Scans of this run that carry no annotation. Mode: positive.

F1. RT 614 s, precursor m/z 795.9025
87.0446 (341), 117.0898 (195), 157.1244 (209), 247.8329 (229), 345.2308 (141), 467.3134 (207), 467.8195 (155), 505.3333 (141), 525.3547 (166), 792.0383 (193), 792.5369 (173), 792.8618 (151), 793.4904 (999), 793.8635 (137)

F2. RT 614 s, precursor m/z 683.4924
87.0441 (463), 117.0932 (399), 186.1259 (160), 229.1430 (143), 233.1742 (145), 337.1080 (469), 338.1084 (315), 365.1377 (854), 366.1397 (999), 367.1444 (245), 663.4627 (151), 680.4617 (175), 680.7093 (176), 680.9638 (251)

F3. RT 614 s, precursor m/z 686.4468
81.0302 (72), 87.0436 (94), 117.0901 (61), 186.1216 (39), 200.1197 (38), 215.1449 (35), 229.1412 (33), 244.1704 (30), 258.1629 (54), 313.1966 (34), 683.4312 (35), 684.4676 (143), 684.8022 (74), 686.4487 (999)

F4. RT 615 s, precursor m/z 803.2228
87.0457 (67), 117.0945 (61), 447.2950 (54), 467.8137 (44), 496.8244 (43), 505.3394 (48), 679.4562 (58), 699.9756 (49), 737.4969 (56), 800.5625 (87), 800.8870 (87), 801.2308 (147), 801.5630 (202), 803.2222 (999)

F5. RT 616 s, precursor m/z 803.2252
81.0304 (37), 117.0914 (40), 175.1342 (44), 186.1261 (61), 389.2470 (56), 438.7922 (37), 496.3402 (44), 621.4228 (46), 795.5468 (75), 800.5657 (83), 800.8934 (71), 801.2247 (216), 801.5740 (192), 803.2225 (999)

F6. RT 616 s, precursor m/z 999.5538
337.1045 (999), 338.0629 (10), 338.1069 (196), 339.1113 (30), 685.4381 (169), 686.4435 (121), 687.4454 (24), 995.6529 (11), 996.6990 (12)

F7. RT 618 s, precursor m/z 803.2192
117.0924 (60), 389.2509 (38), 496.3282 (32), 525.3514 (59), 583.3931 (39), 679.4549 (40), 737.4993 (44), 738.5045 (28), 795.5462 (39), 800.5551 (41), 800.8805 (36), 801.2349 (121), 801.5684 (185), 803.2218 (999)

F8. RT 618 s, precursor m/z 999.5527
337.1050 (999), 338.1075 (171), 339.1104 (25), 341.2332 (12), 685.4381 (198), 686.4364 (101), 687.4346 (14), 995.6699 (15), 996.6595 (22), 999.5418 (21)

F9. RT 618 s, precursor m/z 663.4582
251.0450 (195), 327.0815 (379), 383.1498 (146), 439.1992 (155), 440.1995 (140), 495.2664 (676), 496.2776 (197), 551.3209 (239), 552.3301 (295), 607.3987 (433), 608.3977 (180), 661.4852 (162), 661.9453 (150), 663.4497 (999)

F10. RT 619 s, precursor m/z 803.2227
117.0913 (30), 175.1320 (32), 325.2201 (22), 409.2736 (22), 505.3303 (23), 563.3773 (23), 679.4604 (22), 795.5484 (29), 800.2346 (24), 800.5460 (22), 800.8907 (24), 801.2352 (171), 801.5729 (195), 803.2208 (999)

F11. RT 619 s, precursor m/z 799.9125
87.0428 (616), 99.0797 (620), 233.1738 (711), 305.8750 (732), 438.2858 (788), 467.3067 (999), 467.8121 (633), 496.3288 (560), 496.8345 (822), 525.3542 (732), 554.3954 (594), 679.4605 (904), 737.4982 (762), 795.5560 (973)

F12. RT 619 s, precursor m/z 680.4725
81.0301 (57), 117.0894 (60), 337.1045 (398), 338.1093 (101), 365.1369 (999), 366.1377 (170), 439.2063 (86), 495.2702 (99), 551.3273 (87), 607.3929 (83), 663.4558 (137), 664.4547 (127), 677.4177 (95), 678.4065 (81)

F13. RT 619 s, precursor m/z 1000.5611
335.1860 (15), 335.6555 (13), 337.1037 (999), 338.1076 (200), 338.1626 (15), 339.1121 (32), 341.2426 (12), 342.2273 (13), 365.1211 (13), 685.4362 (230), 686.4371 (93), 687.4325 (22), 803.2149 (13), 803.5684 (17)

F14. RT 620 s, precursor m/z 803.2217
87.0443 (30), 99.0815 (29), 117.0919 (33), 175.1304 (25), 233.1745 (25), 438.2872 (32), 795.5527 (29), 799.5569 (26), 800.2516 (24), 800.5440 (36), 800.8926 (37), 801.2350 (151), 801.5695 (182), 803.2216 (999)

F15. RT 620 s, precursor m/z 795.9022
81.0313 (238), 117.0914 (278), 325.2190 (296), 363.9115 (294), 438.2915 (274), 496.3299 (249), 505.3336 (267), 525.3438 (311), 553.3563 (270), 554.3522 (232), 583.3978 (228), 612.4165 (228), 737.5007 (429), 793.4939 (999)

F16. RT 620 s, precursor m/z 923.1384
158.9619 (115), 677.9617 (113), 685.4380 (113), 789.9974 (121), 918.6080 (154), 918.9582 (208), 918.9995 (275), 919.3039 (331), 919.6481 (520), 919.9692 (531), 920.1461 (117), 920.6475 (451), 921.6248 (297), 923.1464 (999)

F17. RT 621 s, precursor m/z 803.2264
117.0913 (28), 175.1317 (31), 409.2681 (26), 438.2943 (21), 467.3080 (23), 496.3296 (23), 612.4139 (22), 737.4983 (28), 795.5438 (27), 795.8939 (24), 800.8909 (33), 801.2351 (151), 801.5716 (162), 803.2226 (999)

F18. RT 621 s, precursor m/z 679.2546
337.1049 (592), 338.1018 (47), 365.1354 (999), 366.1393 (212), 383.1425 (49), 439.2040 (41), 495.2672 (59), 551.3297 (66), 607.3955 (68), 608.3903 (35), 663.4547 (152), 664.4482 (52), 675.4387 (33), 677.4112 (215)

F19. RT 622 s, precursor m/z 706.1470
175.1337 (35), 226.9470 (46), 337.1183 (71), 365.1367 (999), 366.1392 (143), 368.1372 (30), 402.9453 (32), 680.4520 (26), 686.7866 (28), 702.4844 (30), 703.8045 (34), 704.1481 (32), 704.4871 (53), 706.1400 (202)

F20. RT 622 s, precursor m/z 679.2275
99.0801 (22), 117.0927 (20), 337.1056 (411), 338.1097 (101), 365.1355 (999), 366.1408 (233), 439.2050 (80), 495.2674 (48), 551.3286 (45), 573.3625 (21), 607.3972 (51), 663.4547 (88), 664.4531 (64), 677.4106 (130)

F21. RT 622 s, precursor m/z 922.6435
127.9162 (155), 337.1065 (217), 401.2727 (141), 685.4249 (189), 853.1716 (186), 875.6108 (144), 899.9538 (234), 918.9522 (406), 919.2977 (477), 919.6388 (443), 919.9620 (198), 920.3036 (172), 920.6599 (508), 922.6465 (999)

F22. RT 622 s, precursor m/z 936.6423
125.9107 (121), 226.9500 (146), 269.1032 (98), 337.1043 (104), 881.5746 (92), 914.6383 (98), 932.1293 (208), 932.1800 (114), 932.6664 (164), 933.7312 (94), 933.9568 (108), 934.1552 (139), 934.6677 (223), 936.6331 (999)

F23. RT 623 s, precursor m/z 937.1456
172.1582 (103), 273.0936 (149), 488.2349 (108), 528.0280 (95), 803.2330 (134), 829.4180 (128), 902.6108 (126), 913.6382 (123), 914.1453 (118), 933.6773 (152), 934.1695 (321), 934.6651 (298), 935.1658 (146), 937.1387 (999)

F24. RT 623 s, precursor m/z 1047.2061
87.0457 (100), 116.0775 (66), 117.0897 (84), 300.9801 (76), 337.1039 (137), 382.1207 (66), 677.4418 (66), 877.2164 (76), 952.3641 (68), 1024.1857 (103), 1044.2292 (300), 1044.7235 (295), 1045.2485 (277), 1047.2087 (999)

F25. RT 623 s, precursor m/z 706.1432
87.0426 (38), 115.0733 (38), 215.1550 (32), 286.8651 (34), 295.8654 (34), 316.2209 (40), 337.0993 (62), 365.1354 (999), 366.1384 (278), 686.8040 (38), 703.8077 (87), 704.1485 (53), 704.4774 (152), 706.1438 (586)

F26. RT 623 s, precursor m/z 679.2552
293.1972 (35), 337.1041 (447), 338.1089 (89), 339.1121 (20), 365.1348 (999), 366.1391 (199), 367.1448 (20), 495.2686 (29), 551.3309 (55), 631.4019 (22), 663.4583 (75), 664.4553 (32), 675.9457 (20), 677.4063 (165)

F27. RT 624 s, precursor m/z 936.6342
81.0315 (62), 273.0854 (78), 415.3338 (70), 767.7888 (84), 799.0744 (93), 803.2263 (122), 834.1443 (68), 854.0915 (62), 932.1459 (155), 933.9761 (64), 934.1635 (251), 934.6653 (286), 934.9794 (101), 936.6480 (999)

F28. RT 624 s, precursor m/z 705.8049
81.0321 (40), 87.0455 (95), 200.1256 (48), 226.9450 (32), 337.0987 (85), 365.1355 (999), 366.1380 (171), 686.7868 (30), 702.5081 (54), 703.5508 (48), 703.8219 (65), 704.0679 (29), 704.1494 (176), 705.8013 (647)

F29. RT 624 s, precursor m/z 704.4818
81.0314 (77), 87.0431 (107), 99.0789 (51), 157.1219 (64), 203.1320 (77), 215.1455 (67), 233.1747 (66), 248.1701 (54), 337.1057 (103), 365.1362 (999), 366.1360 (165), 435.3126 (55), 702.4941 (122), 704.4766 (86)

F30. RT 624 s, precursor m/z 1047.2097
87.0445 (97), 273.2013 (34), 337.1092 (52), 366.1384 (37), 602.4186 (38), 1017.6940 (37), 1024.2198 (58), 1024.7217 (69), 1025.7087 (37), 1043.8108 (54), 1044.2236 (172), 1044.7335 (186), 1045.2252 (154), 1047.2122 (999)

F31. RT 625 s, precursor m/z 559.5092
81.0286 (571), 87.0417 (745), 210.9384 (539), 261.1631 (428), 327.1333 (460), 337.1005 (745), 469.3080 (555), 515.3120 (904), 516.3195 (999), 536.4966 (444), 556.3676 (698), 557.3702 (555), 557.5057 (650), 557.5763 (507)

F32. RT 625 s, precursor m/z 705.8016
81.0313 (44), 87.0440 (207), 101.0978 (56), 117.0900 (95), 229.1394 (62), 233.1741 (82), 365.1348 (999), 366.1400 (241), 367.1346 (60), 525.3499 (57), 703.8165 (118), 703.9406 (43), 704.1471 (206), 705.8005 (999)

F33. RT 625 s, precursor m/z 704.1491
81.0305 (115), 87.0438 (173), 175.1364 (59), 244.1670 (66), 258.1626 (60), 337.1002 (118), 365.1367 (999), 366.1395 (240), 371.2430 (65), 699.9595 (64), 700.4866 (76), 701.4802 (60), 702.4891 (107), 704.1462 (269)

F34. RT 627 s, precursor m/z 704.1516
81.0314 (140), 87.0427 (121), 117.0894 (68), 200.1201 (70), 203.1268 (118), 229.1400 (69), 365.1355 (999), 366.1347 (157), 525.3538 (60), 560.5096 (62), 690.4608 (48), 700.4839 (67), 702.5124 (58), 704.1468 (160)

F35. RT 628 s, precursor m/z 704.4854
81.0307 (129), 87.0436 (251), 117.0918 (107), 175.1356 (85), 203.1279 (99), 215.1459 (120), 229.1437 (87), 244.1721 (102), 258.1631 (140), 365.1328 (999), 366.1358 (100), 699.4879 (96), 702.4881 (138), 704.4932 (316)

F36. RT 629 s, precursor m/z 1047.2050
87.0433 (126), 99.0793 (31), 145.0868 (25), 417.2504 (25), 559.5158 (24), 804.2214 (24), 1023.6962 (58), 1024.2004 (65), 1024.7014 (61), 1025.6991 (24), 1044.2161 (99), 1044.7335 (138), 1045.2388 (167), 1047.2061 (999)

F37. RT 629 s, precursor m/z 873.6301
87.0443 (75), 101.0691 (30), 203.1223 (32), 337.1052 (60), 559.4608 (71), 559.5160 (999), 560.4717 (44), 560.5214 (301), 561.5187 (96), 849.5713 (45), 869.2325 (31), 870.5829 (52), 871.1247 (42), 871.5989 (46)

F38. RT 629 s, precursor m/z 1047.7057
87.0445 (100), 157.1202 (40), 200.1246 (36), 203.1292 (57), 997.6799 (42), 1023.7185 (57), 1024.2000 (136), 1024.7108 (72), 1025.1885 (39), 1044.2201 (183), 1044.7302 (217), 1045.2325 (285), 1045.7291 (166), 1047.7079 (999)

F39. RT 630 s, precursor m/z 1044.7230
87.0433 (390), 117.0922 (131), 203.1293 (141), 802.8639 (102), 823.5222 (108), 909.5253 (104), 1023.6479 (118), 1023.6959 (138), 1024.1879 (353), 1024.7109 (286), 1025.2117 (120), 1041.7465 (300), 1042.2865 (122), 1044.7269 (999)

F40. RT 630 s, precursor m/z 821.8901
81.0303 (163), 87.0431 (202), 685.4423 (150), 802.8752 (361), 803.2257 (699), 803.5378 (452), 803.8853 (361), 804.2316 (136), 818.1442 (136), 818.9235 (150), 819.5826 (139), 819.9036 (216), 820.2402 (365), 821.8895 (999)

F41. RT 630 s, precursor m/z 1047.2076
87.0460 (48), 117.0930 (24), 200.1213 (36), 203.1274 (18), 377.2525 (16), 802.8843 (31), 1023.6984 (52), 1024.1697 (23), 1024.7083 (22), 1044.2283 (175), 1044.7281 (240), 1044.9832 (21), 1045.2283 (263), 1047.2051 (999)

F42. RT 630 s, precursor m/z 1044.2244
87.0433 (929), 175.1317 (681), 649.4127 (341), 706.0775 (271), 737.5049 (271), 837.5994 (279), 900.2390 (271), 1023.7071 (883), 1024.1947 (627), 1024.7087 (496), 1024.7523 (302), 1025.7006 (325), 1040.2050 (542), 1044.2096 (999)

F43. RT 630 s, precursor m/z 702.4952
87.0440 (939), 117.0905 (474), 175.1332 (222), 186.1234 (371), 200.1212 (235), 257.1630 (187), 316.2026 (287), 345.2237 (192), 365.1306 (999), 698.9478 (606), 699.4726 (856), 699.9731 (631), 700.4725 (320), 702.4890 (190)

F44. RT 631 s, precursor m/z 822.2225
200.1198 (130), 685.4338 (165), 786.5237 (145), 802.8821 (714), 803.2185 (999), 803.5461 (719), 803.8761 (175), 804.2230 (163), 806.8737 (145), 819.9001 (480), 820.0134 (135), 820.2440 (287), 820.5459 (427), 822.2205 (770)

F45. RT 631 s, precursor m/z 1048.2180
87.0439 (126), 316.7098 (28), 337.1168 (34), 804.2098 (27), 1023.6937 (50), 1024.2015 (29), 1044.2239 (198), 1044.7238 (235), 1045.2365 (236), 1045.7386 (200), 1046.2542 (70), 1046.5817 (58), 1046.7045 (999), 1048.2251 (696)

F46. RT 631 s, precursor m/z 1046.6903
87.0443 (60), 117.0905 (39), 157.1241 (31), 175.1301 (35), 261.1668 (49), 938.8548 (28), 960.1309 (30), 1023.7001 (65), 1024.1965 (67), 1024.7063 (72), 1042.2334 (39), 1044.2288 (201), 1044.7362 (201), 1046.7050 (999)

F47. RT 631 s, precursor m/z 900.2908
337.1042 (117), 409.7708 (111), 447.2948 (96), 467.3043 (107), 559.5214 (589), 560.5245 (359), 613.4141 (98), 699.4781 (115), 803.5622 (101), 897.6003 (105), 897.9717 (402), 898.3028 (187), 898.6298 (281), 900.2877 (999)

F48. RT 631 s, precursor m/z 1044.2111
81.0318 (125), 87.0441 (461), 203.1275 (195), 365.1302 (119), 417.2546 (125), 611.8799 (125), 881.5887 (110), 991.5440 (119), 1023.7070 (173), 1024.1952 (258), 1024.6926 (258), 1024.7555 (116), 1042.2351 (113), 1044.2200 (999)

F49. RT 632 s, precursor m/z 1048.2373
81.0304 (40), 87.0423 (143), 145.0885 (47), 337.1136 (40), 1023.6899 (55), 1024.1967 (50), 1024.6986 (93), 1043.2468 (40), 1044.2205 (101), 1044.7208 (188), 1045.2401 (175), 1045.7377 (175), 1046.2449 (44), 1046.7006 (999)

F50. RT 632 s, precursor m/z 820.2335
200.1248 (265), 337.1080 (362), 387.7566 (251), 802.8928 (827), 803.2216 (581), 815.2663 (367), 815.5423 (265), 816.0602 (632), 816.5660 (256), 817.5329 (316), 818.2437 (270), 818.2991 (228), 818.5718 (706), 820.2338 (999)

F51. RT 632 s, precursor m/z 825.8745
802.8846 (384), 803.2206 (776), 803.5574 (392), 803.8906 (330), 804.2237 (224), 821.5475 (326), 821.8799 (530), 822.0982 (104), 822.2154 (999), 822.5548 (469), 822.8852 (195), 823.2235 (168), 823.5194 (151), 823.5510 (129)

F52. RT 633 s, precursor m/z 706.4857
81.0322 (63), 87.0434 (57), 117.0909 (70), 215.1433 (75), 365.1361 (768), 366.1416 (127), 703.4310 (39), 703.8022 (43), 704.1483 (114), 704.4634 (93), 704.5972 (47), 704.8336 (100), 704.9810 (72), 706.4824 (999)

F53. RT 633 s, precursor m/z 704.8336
81.0309 (90), 87.0444 (94), 117.0901 (67), 233.1720 (73), 267.1801 (79), 271.1503 (59), 273.1871 (79), 302.2080 (61), 365.1357 (999), 366.1360 (271), 389.2490 (55), 447.3063 (67), 702.8275 (65), 704.8310 (73)

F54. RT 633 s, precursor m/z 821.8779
87.0442 (155), 175.1355 (121), 802.8870 (482), 803.2344 (204), 803.5689 (102), 803.8889 (305), 817.5425 (80), 818.1647 (143), 818.5808 (105), 818.9272 (117), 819.5922 (90), 819.9097 (184), 820.2314 (257), 821.8886 (999)

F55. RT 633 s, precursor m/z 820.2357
87.0433 (421), 200.1255 (647), 337.1027 (442), 802.8839 (999), 803.2144 (579), 803.5631 (415), 816.0646 (394), 816.3232 (310), 816.5628 (831), 817.0660 (310), 818.2355 (626), 818.5845 (662), 818.6483 (352), 820.2391 (825)

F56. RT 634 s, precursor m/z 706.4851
81.0304 (75), 87.0429 (111), 117.0910 (60), 175.1317 (62), 273.1911 (37), 305.8685 (64), 325.2227 (39), 365.1352 (821), 366.1397 (129), 703.8120 (90), 704.1500 (68), 704.4851 (118), 704.8364 (83), 706.4824 (999)

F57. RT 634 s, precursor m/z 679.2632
81.0326 (21), 226.9531 (34), 337.1047 (524), 338.1060 (99), 365.1342 (999), 366.1370 (213), 367.1483 (21), 663.4439 (29), 665.4577 (19), 675.4537 (27), 675.9566 (20), 676.4523 (30), 677.4093 (225), 677.4656 (24)

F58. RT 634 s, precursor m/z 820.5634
81.0314 (299), 87.0438 (999), 583.3809 (218), 591.3813 (235), 684.4581 (214), 802.8817 (692), 803.2200 (845), 803.5500 (521), 816.5643 (243), 817.5653 (214), 817.6626 (325), 817.8663 (261), 818.2604 (466), 818.5865 (256)

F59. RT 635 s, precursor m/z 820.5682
87.0426 (494), 200.1218 (501), 481.3202 (226), 525.3518 (230), 802.8882 (693), 803.2197 (884), 803.5532 (836), 803.8784 (216), 816.5593 (484), 817.3512 (233), 817.5705 (244), 818.5959 (439), 818.8033 (251), 820.5715 (999)

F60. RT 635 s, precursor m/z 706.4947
87.0437 (71), 117.0909 (40), 175.1341 (70), 273.1899 (44), 337.1069 (51), 365.1352 (772), 366.1385 (196), 367.1469 (34), 703.8218 (43), 704.1443 (46), 704.4798 (161), 704.8358 (70), 704.9753 (36), 706.4843 (999)

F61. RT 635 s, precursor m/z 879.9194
340.2430 (234), 682.4406 (257), 802.8647 (240), 803.2203 (575), 821.9049 (313), 822.2349 (290), 840.8833 (229), 843.5687 (335), 876.6254 (273), 876.9517 (262), 877.7142 (413), 877.9255 (318), 878.2729 (664), 879.9310 (999)

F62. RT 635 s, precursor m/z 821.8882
87.0430 (131), 801.5330 (44), 802.7513 (44), 802.8925 (293), 803.2219 (356), 803.5573 (235), 803.9072 (119), 818.5769 (100), 818.8976 (60), 819.6698 (56), 819.8134 (48), 819.8976 (278), 820.2359 (358), 821.8875 (999)

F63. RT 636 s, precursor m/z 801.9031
81.0298 (192), 117.0886 (198), 389.2518 (258), 409.2674 (208), 447.2917 (212), 496.3271 (370), 525.3497 (268), 612.4108 (254), 621.4167 (224), 641.4286 (249), 679.4625 (202), 737.5005 (383), 795.5451 (427), 801.9005 (999)

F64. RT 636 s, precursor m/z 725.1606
81.0310 (104), 87.0425 (84), 186.1250 (88), 685.4358 (999), 686.4430 (437), 687.4518 (201), 695.2944 (72), 706.1529 (92), 706.4975 (182), 706.8293 (66), 721.4907 (85), 722.5137 (84), 723.1321 (66), 723.5068 (190)

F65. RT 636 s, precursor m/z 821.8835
87.0426 (186), 145.0896 (61), 200.1232 (63), 233.1795 (64), 802.8901 (243), 803.2219 (537), 803.5544 (387), 803.9018 (82), 818.5624 (135), 818.9208 (93), 819.2399 (73), 819.9039 (360), 820.2329 (361), 821.8878 (999)

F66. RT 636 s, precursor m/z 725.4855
87.0458 (173), 117.0901 (79), 338.0927 (102), 685.4375 (999), 686.4413 (463), 687.4456 (109), 706.1394 (107), 706.4922 (123), 706.8168 (90), 722.4938 (140), 723.1665 (126), 723.4786 (95), 723.8399 (241), 725.4868 (577)

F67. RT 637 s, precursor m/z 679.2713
226.9525 (34), 337.1024 (483), 338.1074 (119), 365.1355 (999), 366.1373 (184), 367.1404 (29), 438.2920 (20), 496.2839 (18), 631.3948 (30), 632.4141 (25), 664.4000 (19), 664.4521 (16), 675.4437 (24), 677.4056 (170)

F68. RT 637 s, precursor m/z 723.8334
81.0324 (101), 87.0429 (237), 157.1232 (105), 229.1410 (93), 258.1539 (87), 287.1850 (111), 322.2122 (138), 337.1052 (97), 365.1397 (111), 685.4361 (999), 686.4466 (329), 719.4949 (89), 721.4938 (218), 723.8243 (97)

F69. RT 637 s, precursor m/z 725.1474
87.0434 (166), 200.1200 (128), 226.9590 (96), 337.1058 (80), 685.4349 (999), 686.4388 (339), 687.4420 (136), 706.1475 (172), 706.4992 (111), 709.4801 (106), 721.4918 (96), 723.1666 (148), 723.4865 (331), 725.1479 (761)

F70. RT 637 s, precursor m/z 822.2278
81.0299 (65), 99.0813 (57), 203.1248 (55), 371.2477 (61), 802.8857 (306), 803.2223 (302), 803.5568 (167), 803.8932 (53), 804.2336 (108), 818.5765 (65), 819.9136 (142), 820.2250 (220), 820.5666 (431), 822.2258 (999)

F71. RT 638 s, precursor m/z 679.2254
226.9505 (24), 325.8909 (15), 337.1054 (531), 338.1083 (105), 362.9231 (15), 365.0369 (22), 365.1354 (999), 366.1396 (241), 367.1465 (25), 573.3602 (17), 632.4144 (18), 663.4616 (27), 675.4639 (26), 677.4131 (174)

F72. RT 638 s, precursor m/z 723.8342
87.0429 (179), 101.0698 (106), 186.1144 (106), 337.1123 (185), 345.2317 (93), 515.3317 (84), 632.4230 (97), 663.1980 (83), 685.4390 (999), 686.4396 (447), 687.4457 (93), 704.7604 (83), 721.5150 (246), 723.8252 (141)

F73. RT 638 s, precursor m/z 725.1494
81.0307 (84), 87.0446 (173), 117.0898 (85), 200.1202 (71), 337.1037 (72), 685.4359 (966), 686.4357 (205), 687.4310 (70), 704.4648 (72), 721.4848 (71), 723.1521 (152), 723.4957 (294), 723.6216 (73), 725.1467 (999)

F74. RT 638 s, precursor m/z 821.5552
87.0437 (307), 117.0899 (101), 175.1340 (83), 684.9640 (99), 730.1618 (68), 802.8815 (233), 803.2119 (310), 803.5576 (230), 803.8912 (218), 817.7557 (90), 818.0794 (79), 818.5905 (175), 819.8989 (277), 821.5529 (999)

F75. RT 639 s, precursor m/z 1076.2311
87.0414 (66), 99.0802 (62), 203.1267 (57), 337.0970 (77), 709.7398 (59), 845.0779 (59), 899.9811 (68), 949.2510 (59), 1052.7170 (77), 1053.7343 (68), 1073.2637 (210), 1073.7581 (172), 1074.2347 (280), 1076.2308 (999)

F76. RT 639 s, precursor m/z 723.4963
81.0317 (162), 87.0438 (749), 203.1300 (127), 233.1813 (141), 258.1639 (121), 587.5503 (123), 685.4307 (999), 686.4363 (400), 721.2807 (160), 721.4678 (158), 721.5081 (171), 721.5779 (141), 721.8679 (125), 723.4977 (681)

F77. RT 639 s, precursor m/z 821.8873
87.0419 (74), 387.2321 (43), 802.8891 (193), 803.2156 (318), 803.5585 (179), 803.8969 (108), 818.0949 (51), 818.5775 (115), 818.9213 (52), 819.3046 (104), 819.5536 (57), 819.8989 (182), 820.2339 (276), 821.8857 (999)

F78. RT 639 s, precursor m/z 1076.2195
239.1674 (66), 573.3931 (58), 778.5877 (66), 908.9914 (67), 1023.6795 (64), 1053.7323 (78), 1073.2642 (118), 1073.5271 (70), 1073.7032 (59), 1073.7634 (203), 1074.2318 (101), 1074.3881 (61), 1074.6804 (59), 1076.2239 (999)

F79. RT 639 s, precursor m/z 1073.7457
87.0431 (726), 117.0893 (230), 250.2081 (238), 338.2578 (259), 371.2369 (251), 646.4183 (230), 719.5311 (259), 974.4312 (224), 988.6816 (259), 1047.9366 (224), 1053.2223 (217), 1069.6860 (238), 1070.7540 (307), 1073.7434 (999)

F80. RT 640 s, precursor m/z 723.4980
87.0445 (360), 117.0905 (133), 228.8160 (158), 229.1408 (100), 261.1756 (147), 273.1705 (140), 315.2009 (102), 345.2203 (197), 365.1344 (126), 685.4379 (999), 686.4374 (430), 721.5043 (472), 721.8340 (190), 723.4957 (699)

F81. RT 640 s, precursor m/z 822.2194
81.0317 (72), 87.0431 (161), 203.1289 (90), 505.3294 (63), 525.8479 (67), 627.4185 (77), 802.8827 (193), 803.2115 (175), 803.5551 (127), 803.8860 (85), 819.8951 (216), 820.2373 (363), 820.5664 (227), 822.2277 (999)

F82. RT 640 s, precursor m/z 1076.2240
87.0434 (76), 352.1985 (39), 851.5544 (40), 908.9691 (45), 989.1665 (41), 997.6653 (47), 1001.1836 (52), 1047.8197 (41), 1052.7218 (59), 1053.2269 (48), 1073.2561 (126), 1073.7389 (200), 1074.2494 (156), 1076.2281 (999)

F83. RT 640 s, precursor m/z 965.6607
87.0470 (94), 143.1015 (94), 487.9966 (119), 803.2355 (107), 821.9041 (99), 921.6045 (97), 961.1570 (126), 961.6792 (169), 962.1800 (99), 962.6797 (109), 963.1746 (211), 963.6659 (121), 963.7062 (151), 965.6547 (999)

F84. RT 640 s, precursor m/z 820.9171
87.0426 (344), 157.1206 (360), 175.1359 (289), 261.1769 (300), 467.3169 (349), 786.0182 (338), 802.8832 (999), 803.2245 (633), 818.2484 (322), 818.5839 (682), 818.8049 (431), 818.9918 (300), 819.3287 (409), 820.9057 (480)

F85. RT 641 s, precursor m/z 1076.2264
87.0444 (161), 123.0533 (38), 203.8232 (45), 204.1343 (46), 226.9896 (34), 291.2309 (33), 337.0948 (40), 903.1375 (32), 1024.6948 (32), 1073.2573 (200), 1073.7477 (185), 1074.1777 (30), 1074.2607 (191), 1076.2269 (999)

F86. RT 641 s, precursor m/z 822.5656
81.0312 (173), 87.0444 (132), 99.0774 (120), 233.1747 (136), 802.1887 (159), 802.8830 (259), 803.2165 (285), 803.5516 (361), 803.8895 (319), 819.9059 (451), 820.2305 (589), 820.5743 (545), 820.9065 (287), 822.5583 (999)

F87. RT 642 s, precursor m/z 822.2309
87.0440 (102), 203.1218 (58), 215.1501 (86), 802.8904 (186), 803.2263 (167), 803.5609 (130), 803.8920 (50), 818.3518 (45), 818.5541 (63), 819.0955 (59), 819.9003 (207), 820.2455 (205), 820.5741 (241), 822.2277 (999)

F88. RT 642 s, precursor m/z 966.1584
157.1223 (138), 226.9478 (178), 337.1071 (135), 371.1644 (113), 796.6102 (120), 935.7491 (98), 943.1564 (160), 962.6765 (90), 962.7631 (93), 963.1769 (358), 963.6826 (230), 964.1693 (110), 964.2060 (118), 966.1581 (999)

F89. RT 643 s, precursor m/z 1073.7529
87.0425 (406), 88.0426 (155), 197.1175 (178), 261.1721 (233), 803.2254 (150), 934.7509 (150), 1031.7974 (155), 1052.7017 (155), 1052.7460 (205), 1053.1804 (160), 1053.7264 (178), 1054.2235 (324), 1071.7610 (205), 1073.7518 (999)

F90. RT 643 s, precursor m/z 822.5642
87.0426 (152), 203.1299 (72), 244.1663 (76), 496.3483 (82), 525.3504 (79), 802.8900 (239), 803.2200 (352), 803.5409 (162), 818.9207 (73), 819.9031 (279), 820.2408 (248), 820.5736 (305), 820.9100 (199), 822.5618 (999)

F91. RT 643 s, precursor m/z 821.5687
87.0454 (445), 99.0814 (266), 117.0908 (283), 287.1885 (250), 799.0609 (233), 802.8912 (616), 803.2201 (808), 803.5690 (316), 803.9025 (341), 806.2411 (283), 818.9266 (237), 819.0649 (454), 819.2546 (258), 819.9030 (999)

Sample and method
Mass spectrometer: maXis
Study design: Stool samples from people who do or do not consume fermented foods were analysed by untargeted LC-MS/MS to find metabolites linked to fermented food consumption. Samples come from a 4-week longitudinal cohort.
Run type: blank
Data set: Danone fermentation study
Keywords: fecal, fermentation, fermented foods
